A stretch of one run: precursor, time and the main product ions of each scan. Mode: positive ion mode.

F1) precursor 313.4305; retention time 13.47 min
- 176.9694  568
- 186.0516  507
- 291.2550  558
- 297.0842  1000

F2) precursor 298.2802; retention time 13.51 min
- 176.9694  1000

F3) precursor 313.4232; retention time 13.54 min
- 176.9695  114
- 247.2282  620
- 248.2316  128
- 270.2138  128
- 279.2335  182
- 291.2547  1000
- 297.0841  390
- 298.3485  187
- 308.2812  553

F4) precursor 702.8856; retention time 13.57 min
- 223.0649  268
- 224.0645  42
- 297.0841  229
- 315.0948  176
- 355.0719  174
- 356.0710  40
- 371.1033  876
- 372.1024  204
- 372.1083  75
- 373.1000  148
- 429.0910  615
- 430.0900  178
- 431.0880  101
- 445.1225  1000
- 446.1212  221
- 446.1290  73
- 447.1190  179
- 519.1417  52
- 667.1797  133
- 668.1800  63
- 669.1782  41

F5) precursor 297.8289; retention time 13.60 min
- 176.9695  614
- 281.0527  1000

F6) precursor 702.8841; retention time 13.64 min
- 223.0649  250
- 224.0645  48
- 297.0841  241
- 298.0839  52
- 299.0634  56
- 313.2367  110
- 315.0948  177
- 355.0719  206
- 371.1033  916
- 372.1024  220
- 372.1084  73
- 373.1002  138
- 429.0910  588
- 430.0898  162
- 431.0877  109
- 445.1225  1000
- 446.1212  240
- 446.1292  69
- 447.1192  220
- 519.1417  78
- 667.1799  129
- 668.1804  81

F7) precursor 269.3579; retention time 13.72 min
- 176.9695  59
- 247.2282  1000
- 248.2316  216

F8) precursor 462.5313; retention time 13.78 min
- 161.0276  44
- 175.0434  651
- 193.0540  324
- 413.3107  1000
- 414.3141  267
- 415.3068  49
- 445.3371  459
- 446.3405  139

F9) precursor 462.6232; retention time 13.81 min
- 161.0276  45
- 175.0434  612
- 176.0467  41
- 193.0540  347
- 413.3107  1000
- 414.3141  266
- 415.3068  52
- 445.3371  517
- 446.3405  145

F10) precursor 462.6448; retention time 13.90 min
- 175.0434  611
- 176.0467  40
- 193.0540  314
- 413.3107  1000
- 414.3141  266
- 415.3066  47
- 445.3371  509
- 446.3405  143

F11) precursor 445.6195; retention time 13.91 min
- 161.0277  41
- 175.0434  1000
- 176.9695  46
- 193.0540  127
- 203.1289  70
- 413.3106  95
- 414.3141  188
- 415.3175  75

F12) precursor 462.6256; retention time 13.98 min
- 161.0276  43
- 175.0434  620
- 176.0467  46
- 193.0540  341
- 413.3107  1000
- 414.3141  247
- 415.3066  50
- 445.3371  560
- 446.3405  169

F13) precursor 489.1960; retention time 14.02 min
- 193.0540  104
- 327.2548  1000
- 328.2581  242

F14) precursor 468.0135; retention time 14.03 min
- 156.1083  128
- 176.9693  80
- 327.2548  1000

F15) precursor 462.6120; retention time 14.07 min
- 161.0276  52
- 175.0434  677
- 176.0467  43
- 193.0540  379
- 413.3107  1000
- 414.3141  263
- 415.3067  45
- 445.3371  502
- 446.3405  153

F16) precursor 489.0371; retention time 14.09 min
- 175.0434  108
- 327.2548  1000
- 328.2582  213
- 413.3107  259

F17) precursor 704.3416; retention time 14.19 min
- 223.0649  118
- 297.0842  87
- 355.0717  87
- 371.1033  1000
- 372.1024  250
- 372.1084  82
- 373.1000  123
- 429.0911  152
- 445.1225  564
- 446.1211  130
- 446.1287  48
- 447.1191  102

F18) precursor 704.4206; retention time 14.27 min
- 223.0649  114
- 297.0841  80
- 355.0718  95
- 371.1033  1000
- 372.1024  252
- 372.1082  101
- 373.1000  151
- 429.0911  120
- 445.1225  532
- 446.1211  129
- 446.1288  41
- 447.1192  107

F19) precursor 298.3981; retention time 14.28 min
- 176.9695  1000

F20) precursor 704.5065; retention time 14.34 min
- 223.0649  111
- 297.0841  73
- 298.3486  169
- 355.0719  79
- 371.1033  1000
- 372.1024  249
- 372.1084  85
- 373.1001  149
- 429.0911  102
- 445.1225  513
- 446.1211  116
- 447.1191  88

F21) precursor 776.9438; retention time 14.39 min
- 223.0650  92
- 297.0841  277
- 299.0634  321
- 355.0718  133
- 371.1033  1000
- 372.1024  270
- 373.1001  116
- 389.1139  377
- 390.1128  86
- 429.0911  393
- 445.1225  562
- 446.1213  153
- 447.1190  104
- 503.1102  824
- 504.1096  260
- 505.1064  169
- 519.1416  286
- 520.1415  91
- 741.1993  502
- 742.1998  358
- 743.1968  269
- 744.1978  134

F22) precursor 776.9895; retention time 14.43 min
- 297.0841  290
- 299.0634  306
- 315.0948  105
- 355.0719  155
- 371.1033  1000
- 372.1025  289
- 373.1002  172
- 389.1140  356
- 429.0912  410
- 430.0901  128
- 445.1225  624
- 446.1209  135
- 447.1191  100
- 503.1102  888
- 504.1097  283
- 505.1066  183
- 519.1416  281
- 520.1412  109
- 741.1992  563
- 742.1997  370
- 743.1974  283
- 744.1971  122

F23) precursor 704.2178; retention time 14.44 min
- 223.0649  165
- 297.0841  118
- 299.0634  42
- 315.0948  50
- 355.0719  100
- 371.1033  1000
- 372.1024  255
- 372.1085  87
- 373.1001  148
- 429.0911  239
- 430.0896  65
- 431.0877  51
- 445.1225  679
- 446.1212  170
- 446.1291  49
- 447.1190  128
- 704.2130  118

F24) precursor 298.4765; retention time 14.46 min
- 176.9695  1000

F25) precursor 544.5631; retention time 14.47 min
- 176.9695  59
- 298.3484  117
- 299.3521  57
- 355.2862  1000
- 356.2896  213
- 373.1000  57
- 383.3176  435
- 384.3209  120
- 385.1807  54

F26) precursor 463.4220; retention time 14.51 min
- 149.0457  216
- 167.0564  446
- 223.0649  1000
- 224.0645  167
- 224.0683  74
- 225.0618  89
- 281.0527  247
- 297.0841  530
- 298.0838  107
- 299.0634  868
- 300.0632  176
- 301.0601  98
- 327.2548  75
- 341.0197  58
- 355.0719  682
- 356.0712  158
- 357.0687  106
- 359.0304  185
- 371.1033  304
- 372.1021  54
- 429.0911  166
- 445.1225  62

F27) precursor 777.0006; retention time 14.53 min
- 223.0650  116
- 297.0841  250
- 299.0634  288
- 355.0719  167
- 371.1033  1000
- 372.1024  232
- 372.1083  94
- 373.1001  142
- 389.1140  304
- 429.0911  393
- 430.0898  98
- 445.1225  616
- 446.1212  145
- 447.1191  118
- 503.1102  736
- 504.1096  232
- 505.1068  174
- 519.1417  265
- 741.1992  427
- 742.1996  286
- 743.1973  219
- 744.1968  99

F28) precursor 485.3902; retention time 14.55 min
- 159.0096  141
- 281.0526  224
- 373.1000  628
- 391.1109  261
- 429.0913  1000
- 430.0912  164
- 445.1226  342
- 446.1217  189
- 483.3138  356

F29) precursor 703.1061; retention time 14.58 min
- 223.0649  230
- 297.0841  189
- 315.0948  115
- 355.0719  130
- 371.1033  1000
- 372.1024  223
- 372.1083  84
- 373.1001  125
- 429.0911  439
- 430.0899  110
- 431.0878  86
- 445.1225  851
- 446.1212  208
- 446.1290  63
- 447.1191  156
- 667.1801  76
- 668.1804  51

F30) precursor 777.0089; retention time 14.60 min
- 297.0841  249
- 299.0634  281
- 315.0948  92
- 355.0719  137
- 371.1033  1000
- 372.1024  244
- 373.1001  144
- 389.1140  308
- 429.0911  386
- 430.0898  99
- 445.1225  610
- 446.1212  155
- 447.1191  118
- 503.1103  728
- 504.1097  239
- 505.1067  163
- 519.1417  268
- 520.1412  90
- 741.1992  417
- 742.1997  282
- 743.1973  211
- 744.1974  105

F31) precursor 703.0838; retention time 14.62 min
- 223.0649  232
- 224.0644  44
- 281.0527  49
- 297.0841  201
- 315.0947  94
- 355.0718  154
- 371.1033  1000
- 372.1025  330
- 372.1087  81
- 373.1002  136
- 389.1141  160
- 390.1136  54
- 429.0911  425
- 430.0901  179
- 431.0878  84
- 445.1225  883
- 446.1212  220
- 447.1192  153
- 503.1104  254
- 519.1417  122
- 667.1801  97
- 668.1803  55

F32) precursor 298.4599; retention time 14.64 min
- 176.9696  388
- 223.0649  1000

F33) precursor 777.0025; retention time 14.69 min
- 297.0841  266
- 299.0634  293
- 355.0719  146
- 371.1033  1000
- 372.1024  228
- 372.1083  90
- 373.1001  155
- 389.1140  302
- 429.0911  423
- 430.0898  121
- 445.1225  622
- 446.1212  153
- 447.1192  110
- 503.1102  768
- 504.1096  255
- 505.1065  177
- 519.1417  283
- 520.1412  105
- 741.1992  452
- 742.1996  307
- 743.1974  232
- 744.1973  121

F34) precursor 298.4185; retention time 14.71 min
- 176.9695  1000

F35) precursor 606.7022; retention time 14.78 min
- 191.0745  100
- 202.1197  67
- 235.1010  57
- 265.1121  48
- 279.1274  73
- 309.1385  79
- 323.1540  53
- 353.1648  42
- 367.1805  75
- 405.3057  43
- 409.2274  1000
- 410.2237  45
- 410.2314  194
- 415.0451  101
- 479.2314  51
- 516.4284  41
- 571.3180  150
- 572.3199  43

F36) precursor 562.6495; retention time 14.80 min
- 161.1002  42
- 235.1010  83
- 265.1121  90
- 309.1385  104
- 365.2010  1000
- 366.1990  48
- 366.2047  168
- 409.2277  89
- 527.2913  134

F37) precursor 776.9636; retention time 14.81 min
- 265.1121  112
- 297.0841  252
- 299.0634  276
- 355.0718  130
- 365.2010  364
- 371.1033  1000
- 372.1024  263
- 373.1000  133
- 389.1140  345
- 429.0911  361
- 430.0900  106
- 445.1225  563
- 446.1210  122
- 447.1190  114
- 503.1102  844
- 504.1096  251
- 505.1069  185
- 519.1414  271
- 741.1992  530
- 742.1996  369
- 743.1973  258
- 744.1971  118

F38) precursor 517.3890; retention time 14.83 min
- 233.1217  81
- 265.1121  131
- 309.1385  89
- 321.1746  873
- 322.1779  122
- 327.2548  497
- 328.2582  119
- 355.2863  1000
- 356.2896  237
- 365.2011  165
- 483.2650  109

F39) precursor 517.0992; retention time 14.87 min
- 265.1121  61
- 321.1746  314
- 322.1779  46
- 327.2548  497
- 328.2582  103
- 355.2862  1000
- 356.2896  268
- 483.2650  45

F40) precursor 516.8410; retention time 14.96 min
- 298.3485  127
- 321.1745  157
- 327.2548  405
- 328.2583  80
- 355.2862  1000
- 356.2896  247
- 420.4071  47
- 428.2880  63

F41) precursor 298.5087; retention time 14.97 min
- 176.9695  1000

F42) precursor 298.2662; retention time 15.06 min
- 149.1744  1000

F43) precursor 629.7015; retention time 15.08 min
- 223.0649  249
- 355.0719  169
- 356.0712  43
- 371.1033  1000
- 372.1024  244
- 372.1084  83
- 373.1001  172
- 445.1225  150

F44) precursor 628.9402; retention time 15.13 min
- 223.0649  291
- 224.0645  43
- 355.0719  188
- 371.1033  1000
- 372.1024  231
- 372.1084  86
- 373.1001  143
- 445.1225  170

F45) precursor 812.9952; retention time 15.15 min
- 224.0646  114
- 270.8556  138
- 313.2755  1000
- 314.2789  187
- 331.2861  131
- 372.1028  278
- 465.2546  159
- 539.2912  996
- 540.2946  296
- 551.5063  640
- 552.5092  262
- 569.5167  458
- 570.5203  177

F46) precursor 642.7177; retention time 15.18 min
- 223.0649  206
- 224.0645  47
- 297.0842  43
- 298.3487  89
- 355.0718  832
- 356.0711  187
- 356.0763  73
- 357.0685  118
- 371.1033  1000
- 372.1024  235
- 372.1082  81
- 373.1000  135
- 445.1225  294
- 446.1209  72
- 447.1191  59
- 593.1606  171
- 594.1612  90
- 595.1576  53
- 607.1767  63

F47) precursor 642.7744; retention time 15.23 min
- 223.0649  190
- 355.0719  709
- 356.0712  174
- 356.0763  56
- 357.0686  101
- 371.1033  1000
- 372.1025  248
- 372.1085  85
- 373.1000  141
- 445.1225  269
- 446.1208  63
- 447.1192  55
- 593.1607  142
- 594.1609  75
- 595.1575  43
- 607.1763  62

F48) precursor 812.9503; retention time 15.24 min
- 176.9695  86
- 270.8555  140
- 313.2755  987
- 314.2787  172
- 331.2859  96
- 356.0714  216
- 372.1030  507
- 445.1227  96
- 465.2540  160
- 539.2912  1000
- 540.2946  245
- 551.5063  610
- 552.5096  249
- 569.5170  410
- 570.5200  154

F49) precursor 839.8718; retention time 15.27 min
- 176.9694  447
- 279.8348  1000
- 280.1695  411

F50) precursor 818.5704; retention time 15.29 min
- 176.9696  484
- 272.8419  1000
- 591.4991  745

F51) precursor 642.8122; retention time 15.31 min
- 223.0649  196
- 355.0719  715
- 356.0712  168
- 356.0763  52
- 357.0685  91
- 371.1033  1000
- 372.1024  243
- 372.1084  87
- 373.1001  140
- 429.0912  41
- 445.1225  299
- 446.1213  64
- 447.1191  50
- 593.1607  131
- 594.1613  70
- 595.1577  51
- 607.1766  56

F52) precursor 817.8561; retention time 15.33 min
- 223.0650  1000
- 272.8418  434
- 372.1067  826
- 373.0827  239
- 373.1000  298
- 408.7587  198
- 591.4990  253
- 642.2144  242

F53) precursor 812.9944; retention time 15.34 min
- 176.9694  69
- 223.0650  71
- 270.8555  150
- 271.1899  75
- 313.2755  1000
- 314.2789  194
- 331.2862  128
- 373.1001  142
- 465.2542  173
- 539.2913  953
- 540.2947  247
- 551.5062  578
- 552.5099  161
- 569.5169  388
- 570.5203  150

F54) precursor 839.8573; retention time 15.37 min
- 176.9695  462
- 279.8350  1000
- 298.3486  420

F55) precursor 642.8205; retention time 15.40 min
- 223.0649  245
- 224.0645  41
- 298.3485  135
- 355.0719  839
- 356.0712  205
- 356.0764  66
- 357.0687  134
- 371.1033  1000
- 372.1024  274
- 372.1085  92
- 373.1000  151
- 429.0909  51
- 445.1225  292
- 446.1213  79
- 447.1193  52
- 593.1606  199
- 594.1609  78
- 595.1566  55
- 607.1766  63

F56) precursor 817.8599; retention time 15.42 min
- 272.8419  830
- 356.0719  447
- 372.1028  1000
- 591.4993  456
- 809.0724  459

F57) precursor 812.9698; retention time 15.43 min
- 176.9695  69
- 270.8557  149
- 271.1900  83
- 313.2755  900
- 314.2788  182
- 331.2862  118
- 465.2542  137
- 539.2912  1000
- 540.2947  243
- 551.5062  634
- 552.5094  247
- 569.5170  432
- 570.5202  194

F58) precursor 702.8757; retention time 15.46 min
- 223.0649  245
- 297.0841  200
- 298.3485  123
- 315.0948  160
- 355.0719  145
- 356.0712  43
- 371.1033  883
- 372.1024  219
- 372.1084  80
- 373.1001  128
- 429.0910  583
- 430.0898  142
- 430.0979  41
- 431.0878  113
- 445.1225  1000
- 446.1212  265
- 446.1294  73
- 447.1192  186
- 463.1331  47
- 519.1415  55
- 667.1800  121
- 668.1804  70

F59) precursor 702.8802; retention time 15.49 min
- 223.0649  230
- 297.0841  223
- 298.3485  125
- 315.0948  156
- 355.0719  136
- 371.1033  847
- 372.1024  203
- 372.1083  75
- 373.1001  128
- 429.0910  578
- 430.0898  141
- 430.0977  43
- 431.0878  100
- 445.1225  1000
- 446.1213  260
- 446.1293  66
- 447.1192  186
- 463.1334  50
- 519.1418  46
- 667.1801  103
- 668.1806  75
- 669.1772  46

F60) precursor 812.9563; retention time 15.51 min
- 176.9695  65
- 223.0649  366
- 270.8556  174
- 271.1901  61
- 313.2755  1000
- 314.2789  187
- 331.2863  125
- 371.1031  67
- 372.1024  77
- 429.0906  114
- 445.1225  210
- 465.2540  138
- 539.2913  947
- 540.2944  244
- 551.5063  627
- 552.5097  241
- 569.5170  447
- 570.5206  169
- 777.5225  58

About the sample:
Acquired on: solariX
Preparation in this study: Solid-phase extraction of DOM (PPL), LC-MS/MS in positive mode on a solariX instrument.
Run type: pooled QC
Method: positive mode MS2, solariX
Project: DOM Interlab-LCMS 2021- Lab 023
